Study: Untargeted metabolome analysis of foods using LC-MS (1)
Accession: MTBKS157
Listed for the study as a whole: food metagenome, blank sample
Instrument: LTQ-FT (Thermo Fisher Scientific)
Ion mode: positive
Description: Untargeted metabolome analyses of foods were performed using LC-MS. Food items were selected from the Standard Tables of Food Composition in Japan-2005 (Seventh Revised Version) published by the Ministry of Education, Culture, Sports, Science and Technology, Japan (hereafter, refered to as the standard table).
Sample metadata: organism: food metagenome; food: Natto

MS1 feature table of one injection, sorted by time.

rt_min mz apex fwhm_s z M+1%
27.79 431.748 1.9e5 11 2 32
27.82 1102.446 3.9e5 15 2 94
27.84 247.129 3.2e5 31 - -
27.87 533.270 2.4e5 10 2 46
27.91 690.604 1.9e5 6 - -
27.98 530.236 2.6e5 104 - -
27.98 690.582 2.1e5 12 - -
27.98 613.853 2.1e5 11 - -
28.00 385.226 5.1e5 22 2 38
28.00 769.445 2.0e5 23 1 41
28.00 389.203 2.0e5 18 - -
28.02 281.149 2.1e5 10 - -
28.05 492.777 4.4e5 10 2 46
28.05 233.148 2.5e5 12 - -
28.07 613.828 2.0e5 7 - -
28.10 437.573 2.8e5 10 3 57
28.12 620.303 6.0e5 33 1 33
28.12 655.856 4.5e5 10 2 52
28.17 613.822 2.1e5 11 - -
28.17 374.203 2.0e5 33 - -
28.19 281.149 2.5e5 18 1 16
28.21 203.138 5.5e5 29 1 22
28.26 564.360 4.6e5 21 1 35
28.26 663.428 4.1e5 18 1 36
28.26 690.561 2.3e5 17 - -
28.26 613.833 2.3e5 19 - -
28.26 391.255 2.0e5 26 - -
28.31 534.349 5.5e5 21 1 27
28.31 405.270 3.3e5 26 1 22
28.33 435.281 4.0e5 26 1 20
28.33 690.554 2.4e5 24 - -
28.35 541.298 2.2e5 11 1 29
28.37 513.284 2.8e5 7 - -
28.40 189.123 2.8e5 21 - -
28.47 679.260 3.5e5 80 - -
28.47 690.575 2.5e5 18 - -
28.47 415.232 1.9e5 17 2 59
28.49 533.256 5.2e5 113 - -
28.49 616.330 3.2e5 13 1 24
28.49 402.716 2.0e5 13 2 51
28.51 189.123 2.1e5 11 - -
28.51 804.425 2.0e5 11 1 39
28.54 513.285 4.2e5 14 1 15
28.56 804.389 2.2e5 152 - -
28.56 595.272 2.2e5 13 1 35
28.63 555.297 5.4e5 17 3 84
28.63 613.848 2.3e5 11 - -
28.65 911.558 3.8e5 14 1 47
28.65 447.245 1.9e5 13 - -
28.68 690.564 2.7e5 28 - -
28.68 578.249 2.4e5 15 - -
28.68 339.682 2.1e5 10 2 49
28.70 678.357 6.1e5 14 1 28
28.70 898.370 4.2e5 10 1 43
28.70 449.688 3.1e5 11 2 42
28.70 552.447 2.0e5 13 - -
28.70 789.211 1.9e5 22 - -
28.73 613.828 2.8e5 8 - -
28.73 590.278 2.4e5 123 1 27
28.73 789.196 2.1e5 10 - -
28.73 521.288 1.9e5 10 - -
28.75 433.193 2.1e5 37 - -
28.77 328.708 3.9e5 11 2 27
28.77 656.409 2.1e5 11 1 38
28.79 587.315 2.7e5 15 1 23
28.82 488.750 2.1e5 13 2 60
28.82 518.751 2.1e5 29 - -
28.84 690.531 1.9e5 7 - -
28.86 513.254 2.1e5 26 - -
28.86 423.211 2.1e5 9 2 32
28.88 643.817 3.3e5 8 1 15
28.88 613.836 2.4e5 15 - -
28.90 429.547 3.3e5 9 - -
28.93 401.221 2.0e5 9 2 34
28.95 613.819 2.2e5 13 - -
28.97 339.184 3.2e5 13 2 26
28.99 231.170 3.9e5 11 - -
28.99 431.250 3.6e5 16 1 19
28.99 516.314 2.0e5 11 1 25
29.02 359.229 3.9e5 19 1 20
29.04 418.693 6.5e5 12 2 48
29.06 677.362 4.3e5 22 1 34
29.08 402.716 4.9e5 11 2 37
29.08 231.169 2.9e5 5 - -
29.08 804.425 2.9e5 11 1 46
29.08 339.184 2.6e5 10 - -
29.11 437.237 2.3e5 7 2 47
29.13 543.314 4.4e5 65 - -
29.13 300.192 4.3e5 11 - -
29.13 690.571 3.0e5 11 - -
29.13 388.219 2.7e5 16 1 21
29.13 613.843 2.6e5 22 - -
29.13 253.141 2.2e5 8 2 41
29.15 527.288 2.9e5 15 2 45
29.20 898.472 2.0e5 38 - -
29.22 261.143 2.7e5 14 - -
29.22 374.265 2.0e5 18 - -
29.24 253.142 4.4e5 12 2 21
29.24 668.340 2.6e5 11 1 30
29.24 610.823 2.5e5 10 2 71
29.24 599.376 2.0e5 15 - -
29.27 558.277 3.3e5 14 - -
29.27 613.833 2.9e5 17 - -
29.27 482.297 2.3e5 109 - -
29.27 789.197 2.3e5 26 - -
29.27 552.447 2.2e5 18 - -
29.29 361.172 3.6e5 34 1 16
29.29 334.674 2.2e5 12 2 34
29.31 461.333 6.9e5 19 1 20
29.33 791.320 2.6e5 9 1 38
29.33 302.207 2.4e5 16 1 20
29.35 690.573 2.1e5 7 - -
29.35 475.251 1.9e5 13 - -
29.38 897.469 4.6e5 120 1 42
29.40 504.225 5.7e5 13 2 44
29.40 805.393 2.8e5 19 1 26
29.42 1007.443 6.1e5 11 1 50
29.42 307.200 2.0e5 9 - -
29.45 508.240 4.5e5 11 1 24
29.47 423.260 2.8e5 9 1 30
29.47 613.392 2.5e5 12 1 39
29.47 521.282 2.2e5 12 1 28
29.49 247.129 4.9e5 12 - -
29.49 403.219 2.7e5 18 1 23
29.49 1078.482 2.2e5 11 1 55
29.51 430.238 5.3e5 82 - -
29.51 539.744 4.9e5 11 2 54
29.51 463.219 3.2e5 49 - -
29.51 463.186 2.7e5 15 - -
29.51 535.215 2.4e5 14 1 27
29.53 584.307 2.1e5 16 3 59
29.56 613.804 3.0e5 13 - -
29.58 280.176 5.2e5 9 2 36
29.58 247.129 3.7e5 7 1 14
29.58 358.197 3.6e5 17 - -
29.58 789.161 2.4e5 18 - -
29.58 552.429 2.4e5 15 - -
29.58 400.198 2.4e5 19 - -
29.58 330.202 2.2e5 12 - -
29.60 559.345 7.0e5 11 1 29
29.60 578.809 2.5e5 8 - -
29.60 401.239 1.9e5 46 - -
29.62 744.341 6.3e5 56 1 38
29.62 280.176 6.3e5 7 2 29
29.65 268.657 3.2e5 12 2 23
29.65 536.308 2.7e5 14 1 27
29.65 270.192 2.0e5 7 - -
29.65 246.145 2.0e5 15 - -
29.69 424.171 3.3e5 11 1 18
29.71 950.422 2.8e5 10 - -
29.71 475.715 2.8e5 10 2 32
29.71 613.795 2.4e5 14 - -
29.74 617.278 5.0e5 11 1 26
29.74 641.836 3.0e5 14 2 51
29.74 799.432 2.4e5 65 - -
29.74 229.155 2.3e5 58 1 18
29.76 1154.607 2.6e5 19 - -
29.76 317.182 2.1e5 8 - -
29.78 872.400 4.5e5 46 - -
29.78 554.749 3.1e5 14 2 49
29.81 613.812 3.0e5 28 - -
29.83 516.267 4.5e5 17 1 26
29.83 295.165 3.4e5 16 - -
29.83 731.321 2.5e5 12 1 39
29.85 375.187 4.1e5 22 1 19
29.85 590.268 2.8e5 10 2 51
29.85 757.340 2.1e5 10 1 28
29.87 613.831 2.9e5 4 - -
29.90 538.251 4.7e5 11 1 30
29.90 405.198 2.7e5 14 - -
29.90 483.238 2.3e5 14 2 60
29.90 789.196 2.3e5 14 - -
29.90 621.336 2.0e5 12 - -
29.92 389.185 3.8e5 15 - -
29.92 613.820 3.4e5 14 - -
29.92 403.255 2.2e5 28 - -
29.92 300.192 1.9e5 8 - -
29.94 666.310 5.2e5 12 1 31
29.94 423.224 3.1e5 15 1 36
29.94 644.289 2.5e5 15 1 29
29.97 432.245 4.8e5 14 1 23
29.97 530.330 3.1e5 11 - -
29.97 552.436 2.3e5 11 - -
29.97 394.601 1.9e5 27 - -
30.01 300.192 2.9e5 8 - -
30.01 533.257 2.3e5 37 1 34
30.01 566.778 2.1e5 11 2 59
30.04 435.709 2.1e5 10 - -
30.06 495.256 6.1e5 9 1 22
30.06 560.256 3.5e5 11 1 20
30.06 789.168 2.5e5 11 - -
30.06 240.151 2.5e5 16 - -
30.06 577.229 2.4e5 12 1 31
30.08 545.272 4.2e5 9 1 29
30.08 613.810 3.1e5 13 - -
30.08 789.180 2.7e5 14 - -
30.08 445.229 2.4e5 12 - -
30.08 552.428 2.0e5 13 - -
30.10 240.152 7.6e5 13 - -
30.10 395.193 3.7e5 12 1 20
